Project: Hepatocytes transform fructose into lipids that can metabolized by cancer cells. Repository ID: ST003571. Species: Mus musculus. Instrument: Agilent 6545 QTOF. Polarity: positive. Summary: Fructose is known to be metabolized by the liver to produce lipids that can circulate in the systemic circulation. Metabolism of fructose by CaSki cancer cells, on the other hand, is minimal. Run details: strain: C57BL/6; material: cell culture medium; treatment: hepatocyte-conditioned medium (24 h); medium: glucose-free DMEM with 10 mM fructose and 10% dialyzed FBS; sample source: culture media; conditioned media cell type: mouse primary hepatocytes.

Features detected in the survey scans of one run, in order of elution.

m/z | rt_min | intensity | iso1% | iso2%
725.5 | 10.07 | 3.0e2 | - | -
654.8 | 10.08 | 2.9e2 | - | -
792.8 | 10.09 | 6.1e2 | - | -
748.8 | 10.09 | 5.9e2 | - | -
638.0 | 10.10 | 4.2e2 | - | -
484.4 | 10.11 | 4.9e2 | - | -
1166.7 | 10.15 | 2.8e2 | - | -
257.3 | 10.18 | 4.0e2 | - | -
748.7 | 10.19 | 6.1e2 | - | -
716.4 | 10.20 | 4.4e2 | - | -
326.3 | 10.20 | 3.8e2 | - | -
1144.7 | 10.20 | 3.3e2 | - | -
458.4 | 10.20 | 3.1e2 | - | -
301.2 | 10.21 | 5.1e2 | - | -
1122.7 | 10.21 | 3.0e2 | - | -
228.2 | 10.22 | 4.9e2 | - | -
266.2 | 10.22 | 3.0e2 | - | -
704.0 | 10.22 | 3.0e2 | - | -
236.9 | 10.23 | 6.2e2 | - | -
616.0 | 10.23 | 3.6e2 | - | -
654.8 | 10.23 | 2.7e2 | - | -
814.8 | 10.23 | 6.5e2 | - | -
265.3 | 10.23 | 5.0e2 | - | -
214.9 | 10.23 | 5.0e2 | - | -
278.2 | 10.23 | 3.9e2 | - | -
302.2 | 10.24 | 4.3e2 | - | -
250.2 | 10.24 | 3.8e2 | - | -
1034.7 | 10.24 | 3.6e2 | - | -
224.9 | 10.25 | 3.8e2 | - | -
936.6 | 10.25 | 3.1e2 | - | -
748.0 | 10.27 | 4.4e2 | - | -
726.8 | 10.27 | 4.0e2 | - | -
484.4 | 10.28 | 3.3e2 | - | -
924.8 | 10.28 | 3.3e2 | - | -
610.8 | 10.29 | 4.8e2 | - | -
563.6 | 10.30 | 6.6e2 | - | -
523.3 | 10.30 | 4.6e2 | - | -
836.8 | 10.31 | 4.3e2 | - | -
682.8 | 10.31 | 3.2e2 | - | -
808.8 | 10.31 | 2.8e2 | - | -
747.5 | 10.33 | 5.3e2 | - | -
440.4 | 10.33 | 3.3e2 | - | -
593.9 | 10.37 | 3.0e2 | - | -
726.0 | 10.38 | 4.9e2 | - | -
654.8 | 10.38 | 3.2e2 | - | -
805.5 | 10.38 | 2.9e2 | - | -
725.5 | 10.39 | 6.1e2 | - | -
792.8 | 10.40 | 6.5e2 | - | -
458.4 | 10.41 | 6.0e2 | - | -
290.3 | 10.42 | 2.9e2 | - | -
473.4 | 10.42 | 4.4e2 | - | -
880.7 | 10.42 | 3.0e2 | - | -
704.5 | 10.44 | 5.2e2 | - | -
632.8 | 10.44 | 3.5e2 | - | -
571.9 | 10.45 | 3.6e2 | - | -
792.8 | 10.46 | 6.4e2 | - | -
704.0 | 10.46 | 5.7e2 | - | -
936.6 | 10.46 | 3.1e2 | - | -
672.4 | 10.47 | 2.8e2 | - | -
654.8 | 10.47 | 2.8e2 | - | -
682.0 | 10.52 | 5.8e2 | - | -
440.4 | 10.52 | 2.6e2 | - | -
848.5 | 10.53 | 4.7e2 | - | -
792.8 | 10.54 | 6.2e2 | - | -
632.8 | 10.54 | 2.4e2 | - | -
591.6 | 10.57 | 4.7e2 | - | -
700.4 | 10.57 | 2.9e2 | - | -
619.6 | 10.57 | 5.1e2 | - | -
682.6 | 10.57 | 2.8e2 | - | -
214.9 | 10.58 | 4.6e2 | - | -
224.9 | 10.58 | 3.5e2 | - | -
726.0 | 10.62 | 3.1e2 | - | -
1144.7 | 10.65 | 2.9e2 | - | -
836.7 | 10.66 | 4.6e2 | - | -
880.7 | 10.66 | 2.7e2 | - | -
383.4 | 10.68 | 3.9e2 | - | -
704.0 | 10.70 | 3.5e2 | - | -
632.8 | 10.71 | 3.1e2 | - | -
224.9 | 10.71 | 3.2e2 | - | -
892.5 | 10.72 | 4.0e2 | - | -
682.8 | 10.73 | 3.4e2 | - | -
549.9 | 10.77 | 3.8e2 | - | -
725.5 | 10.78 | 3.6e2 | - | -
1012.7 | 10.80 | 3.3e2 | - | -
748.8 | 10.84 | 5.4e2 | - | -
224.9 | 10.85 | 4.8e2 | - | -
610.8 | 10.86 | 3.6e2 | - | -
682.8 | 10.86 | 4.4e2 | - | -
594.4 | 10.88 | 3.2e2 | - | -
1144.7 | 10.89 | 2.8e2 | - | -
904.7 | 10.89 | 2.6e2 | - | -
549.9 | 10.90 | 4.5e2 | - | -
214.9 | 10.90 | 3.6e2 | - | -
880.7 | 10.91 | 2.7e2 | - | -
440.4 | 10.92 | 2.6e2 | - | -
748.8 | 10.93 | 5.1e2 | - | -
704.0 | 10.95 | 3.3e2 | - | -
434.8 | 10.96 | 5.0e2 | - | -
632.8 | 10.96 | 3.6e2 | - | -
858.7 | 10.98 | 3.7e2 | - | -
892.5 | 10.98 | 3.3e2 | - | -
678.5 | 10.98 | 3.1e2 | - | -
654.8 | 10.99 | 3.4e2 | - | -
792.8 | 11.01 | 5.9e2 | - | -
214.9 | 11.07 | 3.7e2 | - | -
473.4 | 11.08 | 3.8e2 | - | -
286.9 | 11.08 | 2.5e2 | - | -
1080.8 | 11.10 | 2.9e2 | - | -
358.3 | 11.10 | 5.7e2 | - | -
792.8 | 11.11 | 6.4e2 | - | -
549.9 | 11.11 | 6.0e2 | - | -
836.8 | 11.11 | 5.5e2 | - | -
760.5 | 11.11 | 4.5e2 | - | -
748.8 | 11.15 | 4.2e2 | - | -
792.8 | 11.15 | 6.2e2 | - | -
654.8 | 11.15 | 3.1e2 | - | -
672.4 | 11.15 | 2.8e2 | - | -
371.1 | 11.17 | 4.7e2 | - | -
630.2 | 11.18 | 6.3e2 | 47 | -
655.2 | 11.18 | 5.0e2 | - | -
936.6 | 11.18 | 2.5e2 | - | -
860.7 | 11.19 | 3.5e2 | - | -
1012.7 | 11.20 | 3.8e2 | - | -
527.9 | 11.21 | 6.1e2 | - | -
528.4 | 11.22 | 6.0e2 | - | -
748.8 | 11.22 | 3.3e2 | - | -
1034.7 | 11.23 | 3.0e2 | - | -
1036.8 | 11.24 | 4.0e2 | - | -
723.6 | 11.25 | 3.9e2 | - | -
571.9 | 11.25 | 4.7e2 | - | -
748.7 | 11.25 | 4.3e2 | - | -
610.8 | 11.25 | 2.4e2 | - | -
716.4 | 11.26 | 3.2e2 | - | -
816.6 | 11.27 | 3.4e2 | - | -
936.6 | 11.28 | 2.6e2 | - | -
473.4 | 11.29 | 3.4e2 | - | -
236.9 | 11.30 | 4.3e2 | - | -
880.7 | 11.32 | 3.7e2 | - | -
792.8 | 11.33 | 6.2e2 | - | -
992.7 | 11.33 | 4.7e2 | - | -
412.9 | 11.33 | 3.9e2 | - | -
505.9 | 11.34 | 4.6e2 | - | -
1034.7 | 11.35 | 3.4e2 | - | -
681.5 | 11.35 | 3.2e2 | - | -
632.8 | 11.35 | 4.0e2 | - | -
704.5 | 11.35 | 3.0e2 | - | -
892.5 | 11.36 | 3.6e2 | - | -
748.8 | 11.36 | 3.5e2 | - | -
792.8 | 11.39 | 4.6e2 | - | -
772.6 | 11.39 | 3.6e2 | - | -
374.3 | 11.39 | 3.2e2 | - | -
527.9 | 11.40 | 3.4e2 | - | -
484.4 | 11.41 | 4.3e2 | - | -
748.8 | 11.41 | 4.0e2 | - | -
792.8 | 11.42 | 5.0e2 | - | -
616.0 | 11.43 | 3.5e2 | - | -
949.7 | 11.44 | 3.5e2 | - | -
286.9 | 11.44 | 3.0e2 | - | -
483.9 | 11.44 | 3.0e2 | - | -
440.4 | 11.44 | 3.0e2 | - | -
792.8 | 11.45 | 4.9e2 | - | -
483.4 | 11.45 | 4.6e2 | - | -
948.7 | 11.46 | 5.8e2 | - | -
748.8 | 11.47 | 3.4e2 | - | -
224.9 | 11.48 | 4.0e2 | - | -
908.5 | 11.48 | 2.5e2 | - | -
440.4 | 11.49 | 4.0e2 | - | -
473.4 | 11.49 | 3.0e2 | - | -
880.7 | 11.49 | 3.7e2 | - | -
1012.7 | 11.50 | 3.8e2 | - | -
946.8 | 11.51 | 3.2e2 | - | -
748.8 | 11.52 | 3.5e2 | - | -
716.4 | 11.54 | 3.8e2 | - | -
610.8 | 11.54 | 3.0e2 | - | -
936.6 | 11.54 | 2.9e2 | - | -
792.8 | 11.58 | 6.0e2 | - | -
659.5 | 11.58 | 2.8e2 | - | -
492.4 | 11.59 | 5.2e2 | - | -
278.3 | 11.59 | 4.8e2 | - | -
483.4 | 11.59 | 4.1e2 | - | -
637.5 | 11.59 | 4.0e2 | - | -
681.5 | 11.61 | 4.5e2 | - | -
479.4 | 11.62 | 6.0e2 | - | -
392.3 | 11.62 | 5.4e2 | - | -
224.9 | 11.62 | 3.6e2 | - | -
527.9 | 11.62 | 2.7e2 | - | -
429.2 | 11.64 | 3.3e2 | - | -
858.7 | 11.66 | 4.5e2 | - | -
571.9 | 11.67 | 2.9e2 | - | -
659.5 | 11.68 | 4.1e2 | - | -
772.6 | 11.68 | 3.4e2 | - | -
792.8 | 11.69 | 6.1e2 | - | -
505.9 | 11.69 | 3.4e2 | - | -
860.7 | 11.70 | 6.1e2 | 59 | -
324.3 | 11.70 | 4.1e2 | - | -
1034.7 | 11.70 | 3.0e2 | - | -
236.9 | 11.71 | 3.8e2 | - | -
660.8 | 11.73 | 6.4e2 | - | -
593.4 | 11.73 | 3.8e2 | - | -
632.8 | 11.73 | 3.6e2 | - | -
214.9 | 11.73 | 3.7e2 | - | -
440.4 | 11.73 | 3.5e2 | - | -
704.5 | 11.74 | 4.2e2 | - | -
880.7 | 11.76 | 3.2e2 | - | -
836.8 | 11.77 | 5.7e2 | - | -
892.5 | 11.77 | 3.0e2 | - | -
946.8 | 11.78 | 2.7e2 | - | -
637.5 | 11.78 | 4.2e2 | - | -
748.8 | 11.78 | 3.2e2 | - | -
728.6 | 11.79 | 3.3e2 | - | -
654.8 | 11.81 | 4.3e2 | - | -
638.0 | 11.81 | 3.0e2 | - | -
473.4 | 11.86 | 4.2e2 | - | -
748.8 | 11.86 | 4.2e2 | - | -
536.4 | 11.86 | 3.4e2 | - | -
948.7 | 11.86 | 3.1e2 | - | -
632.8 | 11.87 | 3.7e2 | - | -
484.4 | 11.87 | 3.2e2 | - | -
908.6 | 11.87 | 2.4e2 | - | -
610.8 | 11.89 | 2.7e2 | - | -
902.7 | 11.91 | 3.9e2 | - | -
593.4 | 11.92 | 3.2e2 | - | -
820.5 | 11.92 | 3.0e2 | - | -
637.5 | 11.93 | 2.8e2 | - | -
478.4 | 11.93 | 3.6e2 | - | -
792.8 | 11.94 | 5.7e2 | - | -
304.3 | 11.94 | 5.6e2 | - | -
440.4 | 11.94 | 2.9e2 | - | -
640.5 | 11.94 | 2.7e2 | - | -
990.7 | 11.98 | 3.5e2 | - | -
1012.7 | 11.98 | 3.1e2 | - | -
214.9 | 11.99 | 4.2e2 | - | -
880.7 | 11.99 | 3.9e2 | - | -
773.6 | 12.00 | 4.1e2 | - | -
684.6 | 12.00 | 3.3e2 | - | -
968.8 | 12.02 | 3.2e2 | - | -
723.6 | 12.02 | 5.3e2 | - | -
792.8 | 12.03 | 5.5e2 | - | -
236.9 | 12.03 | 4.8e2 | - | -
610.8 | 12.03 | 3.3e2 | - | -
654.8 | 12.04 | 3.3e2 | - | -
527.4 | 12.05 | 3.2e2 | - | -
582.4 | 12.06 | 3.3e2 | - | -
952.6 | 12.06 | 2.7e2 | - | -
637.5 | 12.07 | 3.5e2 | - | -
549.4 | 12.07 | 3.1e2 | - | -
704.5 | 12.12 | 2.7e2 | - | -
728.6 | 12.12 | 6.6e2 | - | -
550.9 | 12.13 | 3.7e2 | - | -
304.3 | 12.14 | 3.6e2 | - | -
836.8 | 12.16 | 4.6e2 | - | -
456.8 | 12.17 | 6.0e2 | - | -
484.4 | 12.17 | 3.8e2 | - | -
892.5 | 12.21 | 3.8e2 | - | -
632.8 | 12.21 | 3.8e2 | - | -
478.4 | 12.21 | 3.2e2 | - | -
458.4 | 12.22 | 5.2e2 | - | -
236.9 | 12.22 | 3.9e2 | - | -
748.8 | 12.22 | 2.9e2 | - | -
412.9 | 12.24 | 3.5e2 | - | -
792.8 | 12.24 | 3.4e2 | - | -
615.5 | 12.26 | 3.1e2 | - | -
704.5 | 12.27 | 3.6e2 | - | -
484.4 | 12.27 | 3.6e2 | - | -
684.6 | 12.28 | 6.0e2 | 57 | -
792.8 | 12.29 | 5.4e2 | - | -
1095.7 | 12.32 | 3.6e2 | - | -
550.9 | 12.32 | 3.0e2 | - | -
748.7 | 12.36 | 3.3e2 | - | -
1095.5 | 12.36 | 4.8e2 | - | -
680.4 | 12.36 | 4.7e2 | - | -
1263.6 | 12.36 | 3.8e2 | 110 | -
792.8 | 12.39 | 5.3e2 | - | -
640.5 | 12.42 | 4.5e2 | - | -
716.4 | 12.42 | 4.0e2 | - | -
610.8 | 12.46 | 2.7e2 | - | -
936.6 | 12.48 | 3.0e2 | - | -
236.9 | 12.49 | 4.5e2 | - | -
596.5 | 12.51 | 2.9e2 | - | -
654.8 | 12.51 | 2.8e2 | - | -
412.9 | 12.53 | 3.1e2 | - | -
684.6 | 12.56 | 4.0e2 | - | -
550.9 | 12.56 | 3.0e2 | - | -
772.6 | 12.58 | 3.1e2 | - | -
908.6 | 12.61 | 3.3e2 | - | -
596.5 | 12.63 | 4.9e2 | - | -
385.2 | 12.63 | 3.0e2 | - | -
257.3 | 12.65 | 4.4e2 | - | -
728.6 | 12.65 | 3.2e2 | - | -
712.5 | 12.66 | 4.4e2 | - | -
642.4 | 12.66 | 3.9e2 | - | -
654.8 | 12.67 | 2.9e2 | - | -
1095.1 | 12.68 | 5.7e2 | - | -
682.8 | 12.68 | 5.6e2 | - | -
421.3 | 12.68 | 3.3e2 | - | -
645.6 | 12.69 | 3.6e2 | - | -
356.4 | 12.69 | 3.4e2 | - | -
307.3 | 12.70 | 4.4e2 | - | -
640.5 | 12.70 | 4.2e2 | - | -
880.7 | 12.70 | 4.1e2 | - | -
632.8 | 12.70 | 3.8e2 | - | -
1094.6 | 12.70 | 6.5e2 | 58 | -
1094.9 | 12.70 | 5.7e2 | - | -
792.8 | 12.70 | 5.3e2 | - | -
434.8 | 12.70 | 5.2e2 | - | -
266.2 | 12.70 | 4.7e2 | - | -
412.9 | 12.70 | 3.6e2 | - | -
748.7 | 12.70 | 3.4e2 | - | -
610.8 | 12.70 | 3.0e2 | - | -
302.2 | 12.71 | 6.1e2 | - | -
278.2 | 12.72 | 3.1e2 | - | -
419.3 | 12.72 | 3.0e2 | - | -
236.9 | 12.73 | 5.9e2 | - | -
440.4 | 12.73 | 3.1e2 | - | -
214.9 | 12.74 | 6.1e2 | - | -
391.3 | 12.75 | 3.1e2 | - | -
792.8 | 12.75 | 5.3e2 | - | -
593.6 | 12.77 | 6.4e2 | - | -
716.4 | 12.78 | 3.8e2 | - | -
593.6 | 12.80 | 5.8e2 | - | -
377.3 | 12.80 | 4.8e2 | - | -
297.3 | 12.80 | 4.2e2 | - | -
181.2 | 12.80 | 5.0e2 | - | -
536.4 | 12.80 | 4.1e2 | - | -
265.3 | 12.80 | 4.1e2 | - | -
484.4 | 12.80 | 3.9e2 | - | -
223.2 | 12.80 | 3.5e2 | - | -
163.1 | 12.81 | 4.9e2 | - | -
241.2 | 12.81 | 4.0e2 | - | -
153.1 | 12.82 | 6.6e2 | - | -
167.1 | 12.82 | 4.4e2 | - | -
617.6 | 12.82 | 3.4e2 | - | -
191.2 | 12.82 | 3.0e2 | - | -
514.3 | 12.83 | 5.6e2 | - | -
552.5 | 12.84 | 3.8e2 | - | -
936.6 | 12.84 | 3.0e2 | - | -
255.3 | 12.85 | 4.1e2 | - | -
195.2 | 12.85 | 3.8e2 | - | -
654.8 | 12.85 | 3.2e2 | - | -
422.3 | 12.85 | 2.5e2 | - | -
177.2 | 12.85 | 4.7e2 | - | -
684.6 | 12.86 | 2.8e2 | - | -
760.5 | 12.89 | 4.5e2 | - | -
434.8 | 12.89 | 4.2e2 | - | -
412.9 | 12.90 | 3.9e2 | - | -
632.8 | 12.91 | 3.2e2 | - | -
748.6 | 12.96 | 2.9e2 | - | -
440.4 | 12.97 | 2.5e2 | - | -
892.5 | 12.99 | 3.6e2 | - | -
880.7 | 12.99 | 3.0e2 | - | -
660.5 | 13.01 | 3.5e2 | - | -
654.8 | 13.01 | 2.8e2 | - | -
484.8 | 13.01 | 2.6e2 | - | -
286.9 | 13.02 | 4.4e2 | - | -
484.4 | 13.02 | 3.2e2 | - | -
304.3 | 13.05 | 5.3e2 | - | -
508.5 | 13.05 | 2.6e2 | - | -
730.2 | 13.07 | 4.4e2 | - | -
729.2 | 13.09 | 5.7e2 | - | -
412.9 | 13.12 | 3.0e2 | - | -
796.6 | 13.19 | 3.4e2 | - | -
254.2 | 13.19 | 5.6e2 | - | -
212.2 | 13.19 | 3.9e2 | - | -
156.1 | 13.19 | 3.9e2 | - | -
268.3 | 13.20 | 3.7e2 | - | -
170.2 | 13.22 | 3.3e2 | - | -
620.6 | 13.23 | 6.5e2 | - | -
322.3 | 13.23 | 3.4e2 | - | -
226.2 | 13.24 | 4.2e2 | - | -
303.3 | 13.24 | 4.0e2 | - | -
240.2 | 13.24 | 3.7e2 | - | -
440.4 | 13.24 | 2.9e2 | - | -
704.5 | 13.24 | 2.9e2 | - | -
672.4 | 13.27 | 3.4e2 | - | -
625.4 | 13.28 | 5.8e2 | - | -
669.4 | 13.29 | 4.2e2 | - | -
304.3 | 13.29 | 4.1e2 | - | -
420.3 | 13.29 | 3.0e2 | - | -
442.3 | 13.31 | 4.8e2 | - | -
726.5 | 13.32 | 4.8e2 | - | -
236.9 | 13.32 | 3.0e2 | - | -
700.4 | 13.32 | 2.7e2 | - | -
858.7 | 13.33 | 3.2e2 | - | -
632.8 | 13.33 | 2.6e2 | - | -
892.5 | 13.34 | 3.9e2 | - | -
484.4 | 13.41 | 3.8e2 | - | -
520.4 | 13.43 | 4.9e2 | - | -
214.9 | 13.44 | 3.3e2 | - | -
752.6 | 13.45 | 5.3e2 | - | -
420.3 | 13.47 | 4.1e2 | - | -
660.8 | 13.48 | 6.2e2 | - | -
836.8 | 13.48 | 3.7e2 | - | -
484.8 | 13.48 | 2.9e2 | - | -
632.8 | 13.51 | 3.0e2 | - | -
236.9 | 13.52 | 3.6e2 | - | -
864.5 | 13.53 | 3.0e2 | - | -
507.4 | 13.58 | 6.2e2 | - | -
892.5 | 13.61 | 4.1e2 | - | -
456.8 | 13.63 | 4.5e2 | - | -
571.4 | 13.63 | 2.5e2 | - | -
